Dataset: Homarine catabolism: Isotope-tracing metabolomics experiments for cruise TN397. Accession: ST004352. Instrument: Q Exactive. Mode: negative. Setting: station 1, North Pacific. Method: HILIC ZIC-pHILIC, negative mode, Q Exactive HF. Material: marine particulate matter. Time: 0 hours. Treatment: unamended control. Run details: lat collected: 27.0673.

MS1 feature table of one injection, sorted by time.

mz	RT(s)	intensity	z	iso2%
101.0233	378	8.4e4	-	-
68.0242	378	8.4e4	-	-
293.1764	378	7.2e4	-	-
228.0697	378	6.9e4	-	-
109.9409	378	6.8e4	-	-
169.0513	378	6.0e4	-	-
228.0885	378	5.8e4	-	-
283.6373	378	4.8e4	-	-
117.0910	378	4.3e4	-	-
90.0086	378	4.3e5	-	-
96.9763	378	3.4e5	-	-
173.0826	378	2.5e5	-	-
116.0243	378	2.4e5	-	-
210.0592	378	2.0e5	-	-
196.0623	378	8.1e4	-	-
149.0824	378	7.9e4	-	-
146.0463	378	7.8e4	-	-
142.0401	378	6.9e4	-	-
96.0192	378	6.7e4	-	-
176.0572	378	5.6e4	-	-
112.0505	378	5.6e4	-	-
230.1046	378	5.0e4	-	-
226.9411	378	4.7e4	-	-
115.0049	378	4.2e4	-	-
101.0345	379	5.8e4	-	-
212.1318	379	5.0e4	-	-
148.1124	379	4.3e4	-	-
114.0550	379	4.0e4	-	-
61.0174	380	4.4e5	-	-
172.0067	380	2.6e5	-	-
114.9352	380	9.1e4	-	-
237.0892	380	5.2e4	-	-
256.2363	381	1.4e5	-	-
227.1045	381	5.2e4	-	-
165.0407	381	4.9e4	-	-
131.0434	381	4.4e4	-	-
82.9598	382	7.0e4	-	-
119.0351	382	5.6e4	-	-
116.9275	383	2.7e5	-	-
115.0502	383	6.9e4	-	-
201.0889	383	5.2e4	-	-
132.0193	383	4.9e4	-	-
93.0276	384	6.1e4	-	-
211.0972	385	6.0e4	-	-
134.0462	386	5.1e4	-	-
80.0242	386	4.1e4	-	-
139.0503	387	6.5e4	-	-
124.0534	387	4.6e4	-	-
239.1129	387	4.5e4	-	-
117.0546	388	4.8e4	-	-
79.0290	389	6.4e4	-	-
178.0616	389	4.2e4	-	-
189.0889	389	5.1e4	-	-
293.1762	390	7.1e4	-	-
85.0396	390	5.2e4	-	-
80.0106	390	4.1e4	-	-
61.0430	391	5.5e4	-	-
243.0622	391	5.1e4	-	-
96.0556	392	2.3e5	-	-
187.0731	392	7.0e4	-	-
176.0571	392	5.6e4	-	-
96.0192	392	4.8e4	-	-
214.0806	395	1.1e5	-	-
61.0270	395	9.4e4	-	-
85.0283	396	2.7e5	-	-
78.9656	396	5.7e4	-	-
150.0300	396	4.6e4	-	-
199.1700	396	4.5e4	-	-
211.9118	397	7.2e4	-	-
248.7661	397	5.2e4	-	-
226.9384	397	4.8e4	-	-
208.9341	397	4.6e4	-	-
134.8937	397	4.1e4	-	-
168.0494	398	1.3e5	-	-
116.9275	399	2.4e5	-	-
129.0548	399	4.4e4	-	-
61.0015	400	2.8e5	-	-
206.0465	400	4.2e4	-	-
293.1762	401	5.8e4	-	-
139.9371	401	4.3e4	-	-
336.3278	402	5.7e4	-	-
222.9699	402	4.0e4	-	-
80.0106	403	4.7e4	-	-
214.0803	404	1.0e5	-	-
140.9851	405	4.1e4	-	-
134.0589	407	4.6e4	-	-
173.9568	410	5.4e4	-	-
127.0502	411	5.1e5	-	-
172.0621	411	4.9e5	-	-
161.0460	411	4.9e5	-	-
189.0776	411	4.7e5	-	-
178.0615	411	4.7e5	-	-
139.0503	411	4.7e5	-	-
184.0623	411	4.6e5	-	-
164.0457	411	4.6e5	-	-
151.0616	411	4.5e5	-	-
96.9589	411	4.5e5	-	-
126.0298	411	4.5e5	-	-
72.9919	411	4.4e5	-	-
96.0079	411	4.3e5	-	-
